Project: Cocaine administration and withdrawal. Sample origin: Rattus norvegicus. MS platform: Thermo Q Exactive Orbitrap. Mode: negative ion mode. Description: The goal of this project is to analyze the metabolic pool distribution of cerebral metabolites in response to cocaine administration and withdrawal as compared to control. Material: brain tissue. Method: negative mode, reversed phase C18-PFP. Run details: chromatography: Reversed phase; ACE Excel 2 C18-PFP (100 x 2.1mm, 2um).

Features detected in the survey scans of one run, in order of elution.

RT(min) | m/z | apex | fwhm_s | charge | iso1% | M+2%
5.95 | 920.3 | 1.0e4 | 3 | - | - | -
5.95 | 964.1 | 1.0e4 | 3 | - | - | -
5.95 | 577.9 | 1.0e4 | 3 | - | - | -
5.95 | 552.6 | 9.3e3 | 5 | - | - | -
5.95 | 340.3 | 8.1e3 | 12 | - | - | -
5.95 | 451.5 | 7.8e3 | 10 | - | - | -
5.95 | 621.9 | 7.2e3 | 6 | - | - | -
5.95 | 802.7 | 6.6e3 | 4 | - | - | -
5.95 | 295.2 | 5.9e3 | 7 | - | - | -
5.95 | 493.5 | 5.6e3 | 5 | - | - | -
5.96 | 517.5 | 3.5e4 | 11 | - | - | -
5.96 | 719.6 | 2.5e4 | 5 | - | - | -
5.96 | 898.6 | 2.1e4 | 2 | - | - | -
5.96 | 309.3 | 1.8e4 | 2 | 1 | 32 | -
5.96 | 977.6 | 1.5e4 | 3 | - | - | -
5.96 | 829.6 | 1.4e4 | 2 | - | - | -
5.96 | 734.5 | 1.3e4 | 3 | - | - | -
5.96 | 793.8 | 1.2e4 | 7 | - | - | -
5.96 | 942.3 | 1.1e4 | 6 | - | - | -
5.96 | 339.3 | 1.1e4 | 4 | - | - | -
5.96 | 919.2 | 1.1e4 | 2 | - | - | -
5.96 | 675.6 | 1.1e4 | 13 | - | - | -
5.96 | 771.7 | 1.0e4 | 7 | - | - | -
5.96 | 865.9 | 9.8e3 | 9 | - | - | -
5.96 | 674.6 | 9.5e3 | 4 | - | - | -
5.96 | 915.1 | 9.1e3 | 6 | - | - | -
5.96 | 600.6 | 9.0e3 | 12 | - | - | -
5.96 | 739.5 | 8.2e3 | 6 | - | - | -
5.96 | 651.5 | 7.5e3 | 7 | - | - | -
5.96 | 705.8 | 6.6e3 | 9 | - | - | -
5.96 | 183.1 | 6.5e3 | 9 | - | - | -
5.96 | 422.6 | 6.4e3 | 3 | - | - | -
5.96 | 399.4 | 6.4e3 | 2 | - | - | -
5.96 | 225.2 | 1.4e4 | 5 | - | - | -
5.96 | 782.9 | 1.3e4 | 17 | - | - | -
5.96 | 241.3 | 1.2e4 | 8 | - | - | -
5.96 | 696.1 | 1.1e4 | 6 | - | - | -
5.96 | 592.7 | 9.8e3 | 9 | - | - | -
5.96 | 251.1 | 8.6e3 | 7 | - | - | -
5.96 | 973.3 | 8.3e3 | 4 | - | - | -
